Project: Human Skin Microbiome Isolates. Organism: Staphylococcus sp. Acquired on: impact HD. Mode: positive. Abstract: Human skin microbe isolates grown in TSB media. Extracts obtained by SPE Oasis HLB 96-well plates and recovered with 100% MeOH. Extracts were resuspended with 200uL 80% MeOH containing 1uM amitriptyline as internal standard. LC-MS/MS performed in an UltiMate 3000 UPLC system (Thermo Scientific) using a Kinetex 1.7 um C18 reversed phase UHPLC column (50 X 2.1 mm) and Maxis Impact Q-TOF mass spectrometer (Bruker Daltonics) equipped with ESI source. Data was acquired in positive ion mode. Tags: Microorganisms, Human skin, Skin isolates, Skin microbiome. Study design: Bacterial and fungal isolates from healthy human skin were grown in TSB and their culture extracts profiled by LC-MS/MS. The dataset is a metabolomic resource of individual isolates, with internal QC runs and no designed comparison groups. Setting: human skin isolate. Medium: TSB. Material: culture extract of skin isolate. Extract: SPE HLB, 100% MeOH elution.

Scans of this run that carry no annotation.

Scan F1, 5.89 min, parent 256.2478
- Big peaks [above 50% of base peak]: 256.247
- Mid-size peaks [10-50%]: 88.040,102.060
- Small peaks [below 10%]: 95.050,116.077,144.111

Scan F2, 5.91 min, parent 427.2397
- Big peaks [above 50% of base peak]: 311.283
- Mid-size peaks [10-50%]: 312.285,427.243
- Small peaks [below 10%]: 167.080,188.990,301.128,315.106

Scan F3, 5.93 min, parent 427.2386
- Big peaks [above 50% of base peak]: 311.282
- Mid-size peaks [10-50%]: 301.129,315.106,427.238
- Small peaks [below 10%]: 167.077,312.288

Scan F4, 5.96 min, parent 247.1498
- Big peaks [above 50% of base peak]: 124.058
- Mid-size peaks [10-50%]: 120.051,148.061,154.046
- Small peaks [below 10%]: 70.026,95.052,103.024,107.027,165.090,172.090,245.110

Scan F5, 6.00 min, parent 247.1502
- Big peaks [above 50% of base peak]: 124.057
- Mid-size peaks [10-50%]: 70.027,98.025,120.050,148.061,154.048
- Small peaks [below 10%]: 83.025,105.040,125.059

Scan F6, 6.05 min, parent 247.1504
- Big peaks [above 50% of base peak]: 124.057
- Mid-size peaks [10-50%]: 107.029,120.051,148.060
- Small peaks [below 10%]: 83.024,98.026,103.022,153.039,154.046,155.053,165.092,172.088

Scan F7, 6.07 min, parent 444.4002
- Big peaks [above 50% of base peak]: 311.283
- Mid-size peaks [10-50%]: 312.286,325.302,444.400
- Small peaks [below 10%]: 326.307

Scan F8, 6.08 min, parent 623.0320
- Big peaks [above 50% of base peak]: 540.004,623.032
- Mid-size peaks [10-50%]: 331.943,393.963,413.970,415.966,455.982,475.990,477.985,558.015
- Small peaks [below 10%]: 125.962,269.922,287.934,289.929,290.915,291.926,309.939,311.936,329.948,333.938,351.951,352.934,353.946,373.954,395.960,411.976,457.978,541.007

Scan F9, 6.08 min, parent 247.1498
- Big peaks [above 50% of base peak]: 124.058
- Mid-size peaks [10-50%]: 120.051,125.061,148.061,154.049
- Small peaks [below 10%]: 70.027,83.024,98.025,107.028,153.048,172.089,189.093,245.109

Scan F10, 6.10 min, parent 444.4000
- Big peaks [above 50% of base peak]: 311.282
- Mid-size peaks [10-50%]: 312.285,325.298
- Small peaks [below 10%]: 301.104,311.243,444.398

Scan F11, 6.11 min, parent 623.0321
- Big peaks [above 50% of base peak]: 540.004,623.032
- Mid-size peaks [10-50%]: 331.943,351.950,393.963,413.970,415.966,455.983,475.990,477.986,541.006,558.016
- Small peaks [below 10%]: 125.963,269.923,287.936,289.929,290.915,291.925,311.937,329.948,333.939,353.946,371.961,373.957,391.967,395.960,457.980,478.984

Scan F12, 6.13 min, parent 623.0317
- Big peaks [above 50% of base peak]: 540.003,623.032
- Mid-size peaks [10-50%]: 331.943,393.963,413.970,415.965,455.982,475.989,477.985,558.015
- Small peaks [below 10%]: 125.962,269.922,287.934,289.929,290.913,291.926,311.935,329.948,333.939,349.954,351.951,353.946,373.955,391.967,395.960,411.972,457.978,541.006

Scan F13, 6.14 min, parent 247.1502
- Big peaks [above 50% of base peak]: 124.057
- Mid-size peaks [10-50%]: 70.026,107.029,120.050,148.060,154.048
- Small peaks [below 10%]: 83.024,98.027,125.062,165.091,172.088

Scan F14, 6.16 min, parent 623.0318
- Big peaks [above 50% of base peak]: 540.003,623.032
- Mid-size peaks [10-50%]: 331.944,393.963,413.970,415.966,455.983,475.989,477.985,558.014
- Small peaks [below 10%]: 269.922,289.930,291.925,329.948,333.938,351.951,373.957,457.978,541.006

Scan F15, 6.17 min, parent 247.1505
- Big peaks [above 50% of base peak]: 124.058
- Mid-size peaks [10-50%]: 103.022,120.050,148.059,154.048
- Small peaks [below 10%]: 83.024,107.028,125.061,153.040,165.091

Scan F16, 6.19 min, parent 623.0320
- Big peaks [above 50% of base peak]: 540.004,623.032
- Mid-size peaks [10-50%]: 331.943,393.963,413.970,415.966,455.982,475.989,477.986,541.007,558.015
- Small peaks [below 10%]: 125.962,269.922,274.918,287.935,289.930,290.915,291.924,311.936,329.947,333.939,351.951,352.935,353.945,373.956,391.967,395.959,457.978,478.983

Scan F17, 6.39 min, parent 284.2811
- Big peaks [above 50% of base peak]: 284.281
- Mid-size peaks [10-50%]: 102.058
- Small peaks [below 10%]: 74.022,88.042,116.075,130.094,158.128

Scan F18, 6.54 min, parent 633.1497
- Big peaks [above 50% of base peak]: 633.150
- Mid-size peaks [10-50%]: 223.045,299.050,357.060
- Small peaks [below 10%]: 73.010,149.019,167.036,219.085,224.047,225.035,226.025,227.018,266.984,281.039,284.998,285.997,286.994,300.051,301.049,355.062,356.061,358.060,361.018,371.089,373.087,374.090

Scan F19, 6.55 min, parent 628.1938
- Big peaks [above 50% of base peak]: 223.044,284.996,299.048,355.061
- Mid-size peaks [10-50%]: 167.032,224.049,225.023,266.983,281.038,285.998,300.050,356.060,357.059,359.016,360.020,371.093,429.081,625.034
- Small peaks [below 10%]: 73.007,91.024,149.020,268.962,282.040,286.991,297.071,298.071,301.045,341.007,361.016,372.093,373.080,430.081,431.080,543.010,625.286,626.037

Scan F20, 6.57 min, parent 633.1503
- Big peaks [above 50% of base peak]: 633.150
- Mid-size peaks [10-50%]: 223.044,301.048,355.060,357.060
- Small peaks [below 10%]: 73.009,151.014,224.049,225.037,226.028,227.025,267.983,268.986,281.038,282.040,283.034,284.996,285.997,286.997,287.991,299.049,300.051,303.003,305.001,341.005,342.999,356.060,358.056,359.023,360.021,361.018,372.095,373.093,374.097,431.078,447.111

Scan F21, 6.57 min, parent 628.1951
- Big peaks [above 50% of base peak]: 223.045,299.049,355.060
- Mid-size peaks [10-50%]: 73.008,167.032,224.045,225.024,266.984,281.038,284.995,285.997,300.050,301.047,341.007,356.060,357.057,359.018,360.021,371.092,429.082
- Small peaks [below 10%]: 149.019,207.013,226.027,267.986,268.966,282.036,286.993,297.070,303.008,342.008,358.062,361.017,372.091,373.080,430.088,625.041

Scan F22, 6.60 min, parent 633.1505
- Big peaks [above 50% of base peak]: 633.151
- Mid-size peaks [10-50%]: 299.048,301.047,355.060,356.060,357.059
- Small peaks [below 10%]: 73.009,91.023,149.018,169.028,223.047,224.046,225.029,226.028,227.022,266.979,267.985,282.034,283.032,284.994,285.995,286.994,300.050,302.044,303.006,303.047,358.058,359.021,360.019,361.018,371.093,372.093,373.089,374.093,430.081,431.075

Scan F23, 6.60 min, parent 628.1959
- Big peaks [above 50% of base peak]: 355.060
- Mid-size peaks [10-50%]: 223.044,224.046,225.025,281.037,284.996,299.049,300.051,356.062,357.060,359.018,360.022,371.091,625.034
- Small peaks [below 10%]: 73.010,149.019,167.031,207.012,226.025,266.985,283.036,285.998,286.992,297.070,301.047,303.011,341.009,342.007,358.059,361.017,372.095,373.079,429.083,430.081,431.079,445.115

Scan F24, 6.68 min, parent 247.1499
- Big peaks [above 50% of base peak]: 124.057
- Mid-size peaks [10-50%]: 120.051,148.060
- Small peaks [below 10%]: 70.028,83.022,98.029,103.022,107.028,125.058,149.066,154.047,165.090,172.089,189.089

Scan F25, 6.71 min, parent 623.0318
- Big peaks [above 50% of base peak]: 540.004,623.032
- Mid-size peaks [10-50%]: 331.943,393.963,413.970,415.967,455.982,475.989,477.985,541.006,558.015
- Small peaks [below 10%]: 125.963,269.923,287.933,289.930,290.913,291.925,311.936,329.948,333.936,351.951,353.947,373.956,395.960,457.979

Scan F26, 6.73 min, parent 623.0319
- Big peaks [above 50% of base peak]: 540.004,623.032
- Mid-size peaks [10-50%]: 331.943,351.950,393.963,413.969,415.966,455.982,475.990,477.985,558.014
- Small peaks [below 10%]: 125.962,269.922,287.934,289.930,290.914,291.927,311.936,329.946,333.938,352.936,353.945,373.956,395.959,457.977,478.981,541.008

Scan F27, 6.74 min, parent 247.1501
- Big peaks [above 50% of base peak]: 124.057
- Mid-size peaks [10-50%]: 120.052,148.061
- Small peaks [below 10%]: 70.027,83.024,98.026,103.022,107.028,125.060,154.047,165.087,172.090

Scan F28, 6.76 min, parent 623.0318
- Big peaks [above 50% of base peak]: 540.004,623.031
- Mid-size peaks [10-50%]: 331.943,351.950,393.963,413.971,415.965,455.984,475.988,477.986,558.014
- Small peaks [below 10%]: 269.922,287.934,289.929,290.914,353.944,373.956,457.979,541.005

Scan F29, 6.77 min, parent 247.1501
- Big peaks [above 50% of base peak]: 124.057
- Mid-size peaks [10-50%]: 120.050,148.060
- Small peaks [below 10%]: 83.024,98.027,107.028,125.059,149.066,154.049,165.089

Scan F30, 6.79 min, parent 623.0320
- Big peaks [above 50% of base peak]: 540.004,623.031
- Mid-size peaks [10-50%]: 331.943,393.963,413.969,415.964,455.983,475.989,477.985,558.015
- Small peaks [below 10%]: 269.923,289.929,290.915,333.940,351.951,353.947,373.955,395.957,457.977,541.007

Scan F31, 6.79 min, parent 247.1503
- Big peaks [above 50% of base peak]: 124.057
- Mid-size peaks [10-50%]: 107.028,120.050,148.060,154.048,165.090
- Small peaks [below 10%]: 83.025,98.026,111.998,121.054,125.042,125.062,153.041,172.089,189.094

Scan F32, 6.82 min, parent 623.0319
- Big peaks [above 50% of base peak]: 540.004,623.032
- Mid-size peaks [10-50%]: 331.943,393.962,413.970,415.967,455.983,475.989,477.985,541.006,558.015
- Small peaks [below 10%]: 269.922,287.934,289.930,290.914,329.946,333.940,351.951,353.947,373.955,457.978

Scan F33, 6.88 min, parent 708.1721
- Big peaks [above 50% of base peak]: 708.172
- Mid-size peaks [10-50%]: 223.044,299.246,301.048,357.060
- Small peaks [below 10%]: 73.008,167.028,194.980,224.051,225.027,226.025,227.017,284.994,285.992,286.993,299.053,300.052,300.248,302.051,313.261,327.276,344.003,355.061,356.057,358.057,359.020,360.020,361.020,362.029,371.100,372.099,374.089,430.079,431.086,432.078,537.495

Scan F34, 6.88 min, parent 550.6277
- Big peaks [above 50% of base peak]: 550.626
- Small peaks [below 10%]: 109.072,183.126,211.125,283.252,296.255,298.342,493.997,548.621

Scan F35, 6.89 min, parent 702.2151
- Big peaks [above 50% of base peak]: 299.049,355.060
- Mid-size peaks [10-50%]: 149.018,194.982,223.045,224.046,225.027,266.984,281.036,284.996,297.069,300.048,341.009,356.060,357.058,359.019,360.021,371.093,429.082,430.082
- Small peaks [below 10%]: 73.009,167.031,207.013,226.026,227.020,268.962,282.037,285.997,286.993,301.046,342.010,358.055,361.020,372.095,373.079,431.079

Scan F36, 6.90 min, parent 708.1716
- Big peaks [above 50% of base peak]: 708.170
- Mid-size peaks [10-50%]: 299.245,356.058,357.059,358.059
- Small peaks [below 10%]: 194.982,223.047,224.048,225.024,225.042,226.040,227.022,266.988,281.041,282.035,284.997,285.994,286.995,299.047,300.050,300.250,301.049,302.047,313.262,355.059,359.021,359.056,360.020,361.018,362.018,371.093,372.093,373.088,374.086,431.084,432.076

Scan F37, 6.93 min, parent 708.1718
- Big peaks [above 50% of base peak]: 708.169
- Mid-size peaks [10-50%]: 299.246,357.058
- Small peaks [below 10%]: 167.029,194.981,223.047,224.046,225.026,226.029,284.995,286.004,286.992,299.049,300.053,300.252,301.046,302.051,313.262,314.269,342.005,343.009,355.062,356.062,358.058,359.020,359.061,360.017,361.018,362.016,373.091,374.089,431.080,432.079,537.483,551.327,607.393

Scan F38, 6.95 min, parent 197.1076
- Big peaks [above 50% of base peak]: 98.027,154.047
- Mid-size peaks [10-50%]: 70.027,100.044,124.083,155.051,169.110,197.107
- Small peaks [below 10%]: 72.043,91.020,125.041,141.112,149.081,153.040,180.077

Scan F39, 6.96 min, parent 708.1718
- Big peaks [above 50% of base peak]: 299.246,708.172
- Mid-size peaks [10-50%]: 301.048,313.262,355.064,356.059,357.057
- Small peaks [below 10%]: 95.053,149.018,194.980,196.982,223.044,225.024,281.031,282.033,287.005,300.049,300.246,358.060,359.018,360.019,361.014,373.091,374.091,429.087,430.081,432.079,510.463,537.487,607.385,663.462

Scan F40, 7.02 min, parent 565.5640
- Big peaks [above 50% of base peak]: 282.266,310.299
- Mid-size peaks [10-50%]: 281.282,283.271,299.293,309.315,311.301,327.325
- Small peaks [below 10%]: 267.254,284.285,300.295,312.306,313.326,328.326,563.364,565.571
